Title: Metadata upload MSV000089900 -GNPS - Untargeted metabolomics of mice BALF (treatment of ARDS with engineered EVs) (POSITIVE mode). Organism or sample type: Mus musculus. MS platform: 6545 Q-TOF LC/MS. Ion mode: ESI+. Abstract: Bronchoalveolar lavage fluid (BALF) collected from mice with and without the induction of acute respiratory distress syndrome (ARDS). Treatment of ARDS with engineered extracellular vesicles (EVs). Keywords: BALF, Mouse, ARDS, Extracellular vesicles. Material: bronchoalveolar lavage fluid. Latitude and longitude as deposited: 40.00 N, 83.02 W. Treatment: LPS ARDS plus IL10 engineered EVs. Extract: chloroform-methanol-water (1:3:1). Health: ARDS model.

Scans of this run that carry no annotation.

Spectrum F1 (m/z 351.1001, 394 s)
- large [over 10%]: 233.070,277.098,319.137
- small [up to 10%]: 115.037,145.016,189.043,231.086,252.093,301.125,319.113

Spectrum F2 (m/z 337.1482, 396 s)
- large [over 10%]: 202.082,229.066,245.097,287.112,289.125,293.189,300.843,300.887,305.147,319.137

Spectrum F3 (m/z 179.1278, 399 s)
- large [over 10%]: 56.944,84.958,103.013,117.090,119.007,131.008,133.022,135.039,147.038,148.967

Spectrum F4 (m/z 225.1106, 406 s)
- large [over 10%]: 84.958,134.942,148.950,166.084,177.930,188.906,192.935,192.973,193.083,225.109

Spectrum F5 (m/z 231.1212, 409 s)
- large [over 10%]: 84.958,139.074,152.907,156.892,173.078,180.974,185.009,199.052,199.093,231.120

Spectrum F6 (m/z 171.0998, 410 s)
- large [over 10%]: 118.920,121.005,122.970,123.955,134.943,135.022,138.963,142.950,152.979,171.103

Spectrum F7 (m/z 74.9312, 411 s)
- large [over 10%]: 74.932,75.002,75.045

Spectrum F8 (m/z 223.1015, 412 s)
- large [over 10%]: 73.030,84.960,89.058,117.003,132.997,161.095,168.058,172.935,177.101,190.946

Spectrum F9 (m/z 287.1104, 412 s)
- large [over 10%]: 254.936,287.110
- small [up to 10%]: 211.084,217.039,233.116,241.036,255.121,255.886,269.074,277.859

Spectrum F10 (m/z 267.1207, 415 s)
- large [over 10%]: 206.950,234.952,241.892,248.915,267.120
- small [up to 10%]: 220.129,234.980,235.066,248.874,248.963

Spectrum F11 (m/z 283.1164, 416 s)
- large [over 10%]: 168.880,172.934,205.090,209.079,219.837,232.943,237.102,246.942,250.916,283.112

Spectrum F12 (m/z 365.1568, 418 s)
- large [over 10%]: 233.069,321.123,333.153,347.165,365.160
- small [up to 10%]: 52.997,83.010,98.033,100.989,277.095

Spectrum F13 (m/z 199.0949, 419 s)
- large [over 10%]: 71.048,84.960,104.954,110.971,120.953,124.941,135.002,150.966,166.955,168.967

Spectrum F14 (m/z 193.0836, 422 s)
- large [over 10%]: 84.960,101.938,124.955,146.936,151.005,161.020,174.889,174.959,174.969,193.081

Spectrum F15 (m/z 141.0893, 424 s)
- large [over 10%]: 62.982,76.928,78.986,89.017,95.008,96.928,97.969,108.968,109.025,121.918

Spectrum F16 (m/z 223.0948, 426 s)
- large [over 10%]: 58.960,152.980,155.956,158.977,158.999,164.079,172.938,179.933,191.033,194.892

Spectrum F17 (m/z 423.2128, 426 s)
- large [over 10%]: 333.154,347.169,391.181,423.219
- small [up to 10%]: 143.086,199.092,281.089,286.909,293.094,377.180

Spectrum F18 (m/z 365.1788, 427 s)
- large [over 10%]: 289.127,347.169,365.179
- small [up to 10%]: 199.058,226.102,233.067,257.097,260.017,321.118,333.149

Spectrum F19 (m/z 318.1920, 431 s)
- large [over 10%]: 83.008,140.041,193.092,194.859,220.880,225.113,242.211,268.919,299.836,299.878

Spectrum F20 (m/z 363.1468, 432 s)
- large [over 10%]: 145.015,189.044,233.071,277.096,331.138
- small [up to 10%]: 90.987,124.084,317.084,332.134,344.812

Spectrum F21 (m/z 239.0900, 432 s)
- large [over 10%]: 84.960,98.976,131.042,144.913,150.995,162.965,165.090,188.932,202.898,239.088

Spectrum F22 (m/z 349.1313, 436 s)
- large [over 10%]: 131.043,229.069,233.072,259.116,303.141,317.158,321.125,330.954,331.136,349.136

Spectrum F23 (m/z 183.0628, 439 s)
- large [over 10%]: 100.935,118.921,123.080,133.024,135.004,136.930,151.020,160.060,165.038,166.922

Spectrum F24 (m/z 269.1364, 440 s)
- large [over 10%]: 179.038,181.084,192.942,204.906,204.981,207.098,208.912,210.886,218.936,250.908

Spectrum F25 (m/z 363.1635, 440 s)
- large [over 10%]: 233.072,277.097,331.135,363.163
- small [up to 10%]: 52.998,112.110,189.044,208.935,303.808,326.859

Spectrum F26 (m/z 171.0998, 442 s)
- large [over 10%]: 74.932,105.016,111.978,121.005,122.969,134.972,135.024,152.979,157.064,171.100

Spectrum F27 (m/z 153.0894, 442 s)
- large [over 10%]: 75.000,78.996,88.954,104.958,105.008,106.952,116.929,120.955,121.005,135.027

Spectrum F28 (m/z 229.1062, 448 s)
- large [over 10%]: 84.960,96.087,129.023,138.067,178.957,178.977,192.990,196.989,197.081
- small [up to 10%]: 120.029

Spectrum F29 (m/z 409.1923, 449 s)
- large [over 10%]: 127.037,199.097,214.116,345.150,361.148,377.179,391.198
- small [up to 10%]: 82.000,224.069,347.140

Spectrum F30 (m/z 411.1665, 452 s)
- large [over 10%]: 100.992,145.020,189.042,231.051,233.070,277.096,317.126,321.124,365.151,393.155
